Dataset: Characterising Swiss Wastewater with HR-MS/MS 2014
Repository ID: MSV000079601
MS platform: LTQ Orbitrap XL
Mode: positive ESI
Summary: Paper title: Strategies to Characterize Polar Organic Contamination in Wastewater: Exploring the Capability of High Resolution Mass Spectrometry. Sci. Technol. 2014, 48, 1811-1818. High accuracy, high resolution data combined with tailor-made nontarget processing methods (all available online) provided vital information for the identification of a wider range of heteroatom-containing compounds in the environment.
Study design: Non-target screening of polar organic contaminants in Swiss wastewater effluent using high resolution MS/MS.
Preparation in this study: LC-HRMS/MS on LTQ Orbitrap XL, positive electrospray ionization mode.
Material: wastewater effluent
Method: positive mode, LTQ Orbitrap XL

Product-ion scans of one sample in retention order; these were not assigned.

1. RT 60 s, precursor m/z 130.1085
abundant (above 50% of base peak): 59.9154. less abundant (15-50%): 84.9232 112.9202. low abundance (below 15%): 87.9987 111.9854.

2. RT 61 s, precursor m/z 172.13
abundant (above 50% of base peak): 154.9287 153.9760. less abundant (15-50%): 127.8620. low abundance (below 15%): 126.0806 126.9358 89.9279 128.9593 114.0213 144.0527.

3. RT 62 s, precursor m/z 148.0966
abundant (above 50% of base peak): 87.9573 131.9306. less abundant (15-50%): 140.0828 132.8931. low abundance (below 15%): 121.8902 58.0627 72.8993 72.0908 116.9021 119.9804 106.9526 123.0459 80.1109 114.9848 135.9046 86.0822.

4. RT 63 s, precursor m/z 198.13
abundant (above 50% of base peak): 180.8237. less abundant (15-50%): 113.9620 124.9575 179.9705. low abundance (below 15%): 165.9499 140.0993 123.9500 127.9448 70.9653 154.9710.

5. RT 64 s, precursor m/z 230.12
abundant (above 50% of base peak): 211.9202 183.9426. less abundant (15-50%): 173.8904 212.9556 185.8983 198.1256. low abundance (below 15%): 170.9253 193.8321 168.0688 182.1210 201.7629 114.0439 172.1450 169.9199.

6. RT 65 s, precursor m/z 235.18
abundant (above 50% of base peak): 85.9433. less abundant (15-50%): 164.9757 217.9703 216.9711 199.0128 179.1009 190.9724. low abundance (below 15%): 146.0767 192.0024 149.1036 181.9773 175.8492 176.9779 206.9593 189.8907 189.0457 178.0381 163.1254.

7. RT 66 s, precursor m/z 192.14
abundant (above 50% of base peak): 98.0960. less abundant (15-50%): 174.1485 116.1065 156.1379. low abundance (below 15%): 114.0908.

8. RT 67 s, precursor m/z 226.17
abundant (above 50% of base peak): 179.8039. less abundant (15-50%): 170.0045 183.9496. low abundance (below 15%): 207.9268 141.9348 193.9657 209.0613 166.8598.

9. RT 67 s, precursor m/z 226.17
abundant (above 50% of base peak): 149.9722 139.9766. less abundant (15-50%): 170.1038 142.0725. low abundance (below 15%): 184.1192.

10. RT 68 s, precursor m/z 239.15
abundant (above 50% of base peak): 181.9916. less abundant (15-50%): 195.0208 139.9497 221.0102 125.9750 168.9112. low abundance (below 15%): 176.9785 222.0940 180.0009 178.9853 153.9793 207.0545 148.9999 190.9392 165.9999 193.9039 170.9481.

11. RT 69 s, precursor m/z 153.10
abundant (above 50% of base peak): 134.9241. less abundant (15-50%): 135.9017 109.0318. low abundance (below 15%): 125.0068 109.8949 123.9885 94.9794 106.9639 108.0533.

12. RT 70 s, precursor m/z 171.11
abundant (above 50% of base peak): 88.8862 152.9456 154.0003. less abundant (15-50%): 138.8625 85.9029. low abundance (below 15%): 126.0130 111.9167 100.0131 142.9642 115.0535 156.0730 108.8657.

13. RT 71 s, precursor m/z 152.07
abundant (above 50% of base peak): 133.9549. less abundant (15-50%): 107.9550 122.9159. low abundance (below 15%): 135.0367 109.8890 108.8637 136.9993 69.9909 121.9257 120.8458 120.0469.

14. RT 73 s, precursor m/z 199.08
abundant (above 50% of base peak): 180.9873 108.8996 170.9561. less abundant (15-50%): 140.9133 153.9266 138.9094. low abundance (below 15%): 163.0433 139.9992 181.8586 134.9265 120.8613 82.8858 71.9482 150.8205 126.1121 154.9799 168.9642 156.1084.

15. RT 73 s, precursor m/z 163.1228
abundant (above 50% of base peak): 147.8756 146.9580. less abundant (15-50%): 121.8572 122.8679 137.0318 108.0154. low abundance (below 15%): 121.0735 119.9252 132.9995 133.9346 135.0336 97.0374 136.0244 109.0494.

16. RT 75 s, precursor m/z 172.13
abundant (above 50% of base peak): 153.9031 71.8989. less abundant (15-50%): 111.9187 113.9146 154.9118 115.9287 127.8471. low abundance (below 15%): 95.9269 69.8771 57.9162 96.9310 112.8608 135.9723 58.8898 139.9698 126.9033 129.8829 122.9207.

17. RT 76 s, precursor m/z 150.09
abundant (above 50% of base peak): 121.8902 132.9877 134.8740. less abundant (15-50%): 131.9124 123.0273 87.9181 139.9190 108.0219 119.8623 107.0788 121.0026 85.9717 108.9367 57.9406. low abundance (below 15%): 105.9335 118.9097 81.0991 94.0350.

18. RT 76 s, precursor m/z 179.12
abundant (above 50% of base peak): 131.8543. less abundant (15-50%): 160.9398 161.9192. low abundance (below 15%): 147.9067 129.9476 121.9116 119.8732 135.9629.

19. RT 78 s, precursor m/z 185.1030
abundant (above 50% of base peak): 98.9251. less abundant (15-50%): 120.8787 166.9271. low abundance (below 15%): 168.0730 104.8562 111.9295.

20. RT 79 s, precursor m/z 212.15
abundant (above 50% of base peak): 193.9247 169.9676. less abundant (15-50%): 195.0124. low abundance (below 15%): 140.0266 184.0010 179.9706 138.9408 166.0475 175.8223 167.9205 151.8413 141.9314 138.0379 125.9552 166.9398 178.9724 152.9328 181.9939.

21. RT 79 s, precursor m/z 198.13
abundant (above 50% of base peak): 180.8365 179.9959. less abundant (15-50%): 139.9242. low abundance (below 15%): 127.9758 113.8902 170.0582 138.0014 70.9370 154.9615 165.8393 139.0137 85.0347 123.9139 126.9226.

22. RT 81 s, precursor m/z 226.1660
abundant (above 50% of base peak): 169.9558 207.9965 183.9832. less abundant (15-50%): 179.8990 141.9161. low abundance (below 15%): 208.8828 190.0294 123.9056 95.8715 165.9762 138.0087 152.0457 193.9869 182.0075 166.8890 163.9884 168.0831.

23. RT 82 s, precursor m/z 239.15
abundant (above 50% of base peak): 181.9456 221.0197. less abundant (15-50%): 194.9781 211.0080 221.9531. low abundance (below 15%): 192.9712 206.9745 165.9742 194.0627 152.9840 209.1687 178.9285 171.0798 203.0726 179.9911 174.8929 195.9521 153.9519.

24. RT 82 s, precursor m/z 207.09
abundant (above 50% of base peak): 188.9551. less abundant (15-50%): 189.9378 162.9924 150.9498. low abundance (below 15%): 147.8916 161.9698 144.9428 164.8988 178.9690 133.0023 116.9510 100.9004 115.9304 135.0459 176.0327 160.8879 108.8915 163.9798.

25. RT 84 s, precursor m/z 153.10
abundant (above 50% of base peak): 134.9131. less abundant (15-50%): 135.9012. low abundance (below 15%): 124.9092 122.9944 110.9913 107.9906.

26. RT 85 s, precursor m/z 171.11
abundant (above 50% of base peak): 152.8984. less abundant (15-50%): 153.9285. low abundance (below 15%): 95.8882 138.9119 71.8887 114.0388 112.9425 85.8644 126.0116 143.0739.

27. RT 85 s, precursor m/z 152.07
abundant (above 50% of base peak): 133.8899 134.8998. less abundant (15-50%): 120.9516 110.0004 123.9708 137.0276. low abundance (below 15%): 69.8973 93.9461 108.8426 111.0744 106.9536 121.9667 108.0355 102.1394.

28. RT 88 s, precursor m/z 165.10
abundant (above 50% of base peak): 122.9250 146.8591. less abundant (15-50%): 147.9796 136.8824. low abundance (below 15%): 107.9283 134.9128 123.9533 119.9845 118.9320 95.0393 83.9083 136.0286 105.9689 134.0130 96.9976 150.0022 101.0343 106.9910.

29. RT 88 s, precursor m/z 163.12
abundant (above 50% of base peak): 131.9184. less abundant (15-50%): 105.9051 145.9784 129.9863 144.8926 83.8900. low abundance (below 15%): 134.9758 119.9808 118.0306 104.8945 122.0629 80.9696 93.8945 134.1040 120.9058 106.9532 130.9745 132.8725.

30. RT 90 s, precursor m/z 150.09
abundant (above 50% of base peak): 140.0983 107.9888 132.0063. less abundant (15-50%): 87.9349 104.9299 119.0138 121.9359. low abundance (below 15%): 107.0753 122.9652 83.9536 108.8671 105.8769 119.9492.
